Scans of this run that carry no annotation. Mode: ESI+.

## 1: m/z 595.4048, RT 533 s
strong (>30%): 317.1840 318.1866 335.1891 349.1430
medium (5-30%): 259.0959 267.1114 271.0930 302.1766 336.1891 338.1891 368.1485 381.2352 550.1013 593.3054

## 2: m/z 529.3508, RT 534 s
strong (>30%): 529.3503
medium (5-30%): 132.9891 147.1174 211.0866 247.0181 263.0556 301.2174 398.1381
weak (<5%): 177.1299 213.0525 269.2004 375.1821 503.2592 527.3030

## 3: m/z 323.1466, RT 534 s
strong (>30%): 281.0801 323.1454
medium (5-30%): 97.0287 213.0576 225.0905 229.0478 239.0710 241.0438 243.0639 243.0985 259.1004 271.0992 290.0847 299.0870

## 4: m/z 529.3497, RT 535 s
strong (>30%): 529.3542
medium (5-30%): 229.0966 406.2811
weak (<5%): 79.0545 140.0715 166.0522 227.1244 281.0683 306.0992 399.1128 423.0819 424.0486 463.9597 479.1430

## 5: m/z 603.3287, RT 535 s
strong (>30%): 243.1703 345.2350 349.1418 519.2344 579.2653
medium (5-30%): 163.1525 346.2477 362.0671 386.1128 433.2002 447.2175 459.2215 491.1944 547.2325

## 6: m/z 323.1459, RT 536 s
strong (>30%): 281.0803 297.1124 323.1461
medium (5-30%): 171.0768 183.0786 205.0834 211.0741 215.1126 227.0717 239.0721 241.0467 255.0675 290.0851 299.0844

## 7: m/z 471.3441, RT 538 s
strong (>30%): 471.3438
medium (5-30%): 97.0984 109.1047 151.0743 189.0603 229.0833 243.1016 245.1165 251.1194 469.2769 469.3279
weak (<5%): 262.9990 270.1206 322.2998

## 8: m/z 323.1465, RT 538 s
strong (>30%): 281.0776 323.1477
medium (5-30%): 111.0122 154.0786 185.0552 239.0709 241.0473 255.0657 282.0812 285.1238 297.1125 299.0606 299.0880 302.0973

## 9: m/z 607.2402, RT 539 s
strong (>30%): 349.1405 350.1462 605.2377
medium (5-30%): 229.0924 281.0807 349.2350 351.1459 374.1563 401.1297 419.2273 421.1953 492.6502 494.2359 569.2382

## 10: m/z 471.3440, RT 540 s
strong (>30%): 471.3424
medium (5-30%): 229.0842 245.1188 287.2066 338.0782 358.2057 405.2277 453.3402 454.2785 469.3414
weak (<5%): 95.0868 187.1152 201.1636 217.0918

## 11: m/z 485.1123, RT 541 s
strong (>30%): 229.0882 485.1139
medium (5-30%): 149.0000 166.0689 189.0540 243.1068 259.0994 260.1024 339.2918 367.2646 375.1670 482.3589 483.2644 483.3528

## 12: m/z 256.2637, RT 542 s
strong (>30%): 229.0507 256.2646
medium (5-30%): 189.0578 201.0539 202.0254 203.0723 205.0487 213.0554 217.0494 226.0605 227.0705 243.0666
weak (<5%): 177.0510 244.0772

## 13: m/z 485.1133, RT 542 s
strong (>30%): 259.0995 451.3556 482.3697 485.1145
medium (5-30%): 85.0307 157.0727 229.0457 243.0937 321.2820 323.1962 343.0792 380.1253 483.2393 483.2951

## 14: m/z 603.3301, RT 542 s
strong (>30%): 345.2425 349.1418 519.2388 547.2360 548.2420 579.2589
medium (5-30%): 417.1666 445.2018 446.2131 447.2178 459.1778 475.2146 492.2121 580.2676

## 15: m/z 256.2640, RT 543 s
strong (>30%): 256.2640
medium (5-30%): 189.0542 205.0488 227.0698 229.0502 243.0620
weak (<5%): 88.0747 173.0606 177.0539 201.0561 202.0268 203.0309 217.0491 244.0749

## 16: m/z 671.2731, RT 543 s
strong (>30%): 345.2432 349.1378 350.1452 625.2360 626.2294 671.2708
medium (5-30%): 243.1691 257.1216 479.2061 508.2160 537.2300 538.2200 627.2771 636.3092

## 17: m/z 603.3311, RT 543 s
strong (>30%): 547.2362
medium (5-30%): 345.2382 349.1432 417.1723 431.1897 445.2013 446.2072 447.2158 474.2034 475.2134 491.2011 519.2434 548.2336 579.2654

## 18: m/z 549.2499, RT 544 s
strong (>30%): 549.2521
medium (5-30%): 299.0912 405.2142 419.1849 420.2227 421.2413 433.1988 493.2660 521.2576 522.2593
weak (<5%): 428.7048 435.2430 475.2198 503.2561

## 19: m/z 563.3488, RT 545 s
strong (>30%): 563.3517
medium (5-30%): 137.0583 159.0335 179.0702 190.0814 253.2010 255.0559 260.1013 292.0405 300.0232 336.2809 407.1403 461.6586 545.3497

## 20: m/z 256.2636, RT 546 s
strong (>30%): 205.0495 227.0701 229.0502
medium (5-30%): 145.0633 177.0526 189.0597 193.0497 201.0549 202.0268 217.0507 217.0855 243.0627 244.0752 256.2609

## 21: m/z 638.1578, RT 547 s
strong (>30%): 229.0838 311.1519 342.1324 536.1208 592.1562 593.1514 594.1609
medium (5-30%): 177.9834 210.0645 313.9017 332.0492 476.0888 494.1490 620.1738

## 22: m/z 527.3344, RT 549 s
strong (>30%): 527.3323
medium (5-30%): 75.9470 208.0742 209.1523 248.0187 267.1002 270.2163 281.0763 299.0887 331.2735 334.1249 357.1692 471.3263 512.3455

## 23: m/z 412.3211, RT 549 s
strong (>30%): 121.0638 412.3257
medium (5-30%): 133.1001 151.1079 152.1084 163.1524 179.1026 209.0736 229.0865 309.2343 383.2130 387.1198 401.1152 410.3099

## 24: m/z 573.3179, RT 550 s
strong (>30%): 125.0580 243.1719 345.2400 349.1451
medium (5-30%): 81.0318 237.0879 244.1736 257.0687 346.2336 347.2456 350.1566 463.2265 570.3328 573.3114

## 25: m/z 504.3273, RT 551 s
strong (>30%): 504.3254
medium (5-30%): 144.0767 149.0228 155.9913 230.0534 245.1100 251.0704 259.0946 265.0798 281.0800 308.0189 372.1400 487.3329 501.3342

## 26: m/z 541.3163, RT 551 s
strong (>30%): 281.0787 541.3179
medium (5-30%): 82.9467 259.0950 282.0801 286.0750 299.0901 371.1055 373.1312 504.3454 504.8209 538.3989 539.2952
weak (<5%): 190.0463

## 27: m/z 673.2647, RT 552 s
strong (>30%): 349.1406 551.2059 552.2054 609.2711 627.2219 673.2633
medium (5-30%): 189.1084 243.1823 295.1914 313.2039 331.2109 345.2357 363.0665 551.3050

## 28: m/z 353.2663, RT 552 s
strong (>30%): 353.2668
medium (5-30%): 210.0347 273.0953 293.1719 314.2990 331.0541 351.1925
weak (<5%): 131.0048 144.9271 179.0767 194.1136 283.0687 317.0294 323.1786

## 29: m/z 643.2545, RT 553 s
strong (>30%): 553.2240 643.2521
medium (5-30%): 193.0872 209.1163 259.0918 313.1434 331.2161 336.1284 354.2855 413.7068 415.2480 525.2182 554.2265 565.2514

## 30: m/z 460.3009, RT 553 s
strong (>30%): 229.0877 230.0907 457.3123 457.3575 458.3195 460.2949
medium (5-30%): 124.0789 184.9485 225.9845 327.1632 331.2112 350.2651 350.7537 403.1971

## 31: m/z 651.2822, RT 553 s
strong (>30%): 545.2216 605.2305 651.2797
medium (5-30%): 91.0516 296.1985 313.1504 401.1744 411.1161 457.1712 462.1998 477.1831 489.2387 517.2308 573.2114

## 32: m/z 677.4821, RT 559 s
strong (>30%): 677.4827
weak (<5%): 297.0446 305.0192 322.1901 332.2386 349.1439 350.1450 379.2003 477.2166 500.8257 501.3220 525.2866 649.0584 675.4364

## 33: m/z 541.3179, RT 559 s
strong (>30%): 281.0828 299.0891 541.3173
medium (5-30%): 83.0863 182.0554 209.0798 210.0806 249.1112 259.0982 265.1422 282.0832 373.1291 539.2040 539.3237

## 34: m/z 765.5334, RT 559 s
strong (>30%): 477.2314 765.5355
medium (5-30%): 110.1009 196.1042 281.0791 351.0323 357.2299 478.2335 481.3639 500.8281 510.3275 527.2036 637.5968 763.4338

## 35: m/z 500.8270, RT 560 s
strong (>30%): 500.8266
medium (5-30%): 373.7448 430.2846
weak (<5%): 274.1665 374.2432 378.7379 387.7410 401.7863 430.7891 435.2827 444.7838 486.8308 487.3326 492.3232

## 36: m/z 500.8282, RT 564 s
strong (>30%): 500.8253
medium (5-30%): 169.1580 213.0606 218.1139 259.0983 275.1662 308.1300 373.7495 430.2816 486.8250 487.3256 498.3640 498.4028 499.2596

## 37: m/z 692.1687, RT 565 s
strong (>30%): 692.1631
medium (5-30%): 139.1147 165.0869 249.0294 380.2198 401.9366 433.3004 433.3402 602.1373 623.3804 632.1343 642.1317 644.1307 678.1459

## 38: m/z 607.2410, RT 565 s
strong (>30%): 349.1435 401.1214
medium (5-30%): 229.0898 323.1462 345.2388 350.1400 351.1470 460.1866 519.2296 547.2224 548.2447 605.3406 605.3947 605.4353

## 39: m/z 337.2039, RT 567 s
strong (>30%): 139.0056 174.9877 182.9960 190.9990 225.0458 235.1038 243.0789 255.0828 296.1868 315.1768 319.1934 335.1354 335.1581 337.2050

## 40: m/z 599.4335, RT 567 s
strong (>30%): 319.1937 337.2047
medium (5-30%): 320.2000 338.2067 355.2133
weak (<5%): 356.2206 599.4326

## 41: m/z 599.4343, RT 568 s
strong (>30%): 319.1945 337.2049
medium (5-30%): 320.1971 338.2057 355.2148 563.3076 599.4363
weak (<5%): 137.0567 179.0829 325.2067 353.2681 356.2257 582.4092

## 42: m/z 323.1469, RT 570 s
strong (>30%): 281.0802 323.1468
medium (5-30%): 165.1652 173.0598 183.0793 185.1031 239.0704 241.0538 248.0464 255.0684 259.0935 271.1002 282.0797 297.1107

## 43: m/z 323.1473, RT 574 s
strong (>30%): 323.1476
medium (5-30%): 115.0591 184.9888 201.0570 213.0502 227.0804 239.0659 241.0510 255.0643 258.1075 281.0793 297.1074 321.1573 321.2369

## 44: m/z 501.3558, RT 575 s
strong (>30%): 501.3596
medium (5-30%): 95.0865 109.1019 229.0842 235.1001 259.0928 316.9142 319.0703 369.1914 385.0815 387.0677 452.3248 461.3965 498.2993

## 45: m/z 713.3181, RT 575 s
strong (>30%): 470.1170 473.2274 501.1931 579.2040 621.2478 622.2408 713.3153
medium (5-30%): 441.1057 453.4836 464.8354 489.1942 537.2126 557.1628 644.1735

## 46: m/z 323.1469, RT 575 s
strong (>30%): 281.0811 323.1465
medium (5-30%): 107.0866 129.0685 155.0896 213.0547 241.0500 241.0856 259.0944 263.9373 271.0934 282.0896 285.1162 297.1106

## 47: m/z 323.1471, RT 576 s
strong (>30%): 281.0789 323.1472
medium (5-30%): 109.1038 199.0413 213.0561 239.0681 241.0459 253.0854 255.0672 259.0954 271.0979 282.9575 299.1018 321.1401

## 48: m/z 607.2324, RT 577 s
strong (>30%): 349.1407
medium (5-30%): 125.0608 283.1119 350.1462 381.0947 401.1188 419.2294 477.2315 531.2582 563.2722 564.2815 591.2619 605.2426 605.4250

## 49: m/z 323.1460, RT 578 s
strong (>30%): 323.1490
medium (5-30%): 160.0518 173.0584 199.0346 213.0528 227.0752 239.0734 241.0450 253.0895 271.0909 281.0778 282.0852 285.1071 299.0874

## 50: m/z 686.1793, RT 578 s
strong (>30%): 582.1694 599.1698 600.1735 601.1674
medium (5-30%): 453.1106 454.1146 455.1111 482.1521 483.1489 497.1031 555.1811 564.1612 584.1609 642.1838

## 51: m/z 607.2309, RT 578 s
strong (>30%): 349.1434 350.1381
medium (5-30%): 131.0508 131.0871 147.1176 280.1261 283.0961 345.2451 346.2377 461.2894 591.2547 603.4210 605.2324 605.4310

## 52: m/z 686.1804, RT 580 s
strong (>30%): 555.1872 592.1492 599.1708 600.1763 601.1653 682.4952 683.5078
medium (5-30%): 453.1166 455.1142 491.1238 557.1843 583.1764 666.2007 668.1832

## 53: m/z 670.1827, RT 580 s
strong (>30%): 592.1534 621.2724 652.1749 653.1766 654.1740
medium (5-30%): 490.1179 492.1235 520.1329 522.1303 547.1180 593.1567 594.1527 595.1544 655.1782

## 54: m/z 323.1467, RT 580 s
strong (>30%): 323.1474
medium (5-30%): 123.0398 203.0361 209.0778 212.1297 213.0595 223.0741 239.0674 241.0564 255.0612 281.0784 282.0934 297.1124 299.0913

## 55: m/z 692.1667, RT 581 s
strong (>30%): 692.1678
medium (5-30%): 365.1599 598.1335 599.1511 600.1367 601.1288 614.1334 632.1562 633.1463 668.1707 670.1343 674.1575 675.1674 676.1572

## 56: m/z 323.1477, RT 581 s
strong (>30%): 241.0491 281.0821 323.1457
medium (5-30%): 123.1152 188.0424 204.9310 213.0558 229.0531 265.1466 267.1010 267.1424 282.0818 285.1203 299.0848

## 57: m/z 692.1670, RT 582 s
strong (>30%): 692.1619
medium (5-30%): 387.1130 467.3458 598.1436 599.1454 600.1265 614.1412 642.1188 644.1292 648.2778 663.1458 671.1555 674.1589 676.1475

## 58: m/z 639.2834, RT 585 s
strong (>30%): 636.3183 639.2890
medium (5-30%): 223.0685 236.1644 259.0917 273.0663 296.0736 327.0894 401.1158 409.1749 529.3202 537.2468 538.2640 577.2812

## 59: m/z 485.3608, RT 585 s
strong (>30%): 485.3612
medium (5-30%): 229.0810 245.1297 259.1001 260.0959 285.1442 370.6537 427.0687 431.3918 483.2484 483.3081 483.3482
weak (<5%): 159.0458 165.9977

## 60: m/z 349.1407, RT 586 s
strong (>30%): 349.1430
medium (5-30%): 136.0841 156.0450 171.0771 187.1072 213.0573 239.0546 271.0139 278.8964 311.1278 316.0757 328.0725 332.1003 347.2587

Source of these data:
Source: Citrus sinensis
MS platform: maXis 4G
Preparation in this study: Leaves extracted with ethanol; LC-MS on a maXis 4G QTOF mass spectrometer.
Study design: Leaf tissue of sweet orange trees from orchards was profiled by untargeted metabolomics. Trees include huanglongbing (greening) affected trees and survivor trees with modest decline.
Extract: ethanol
Material: leaf
Method: maXis 4G LC-MS
Project: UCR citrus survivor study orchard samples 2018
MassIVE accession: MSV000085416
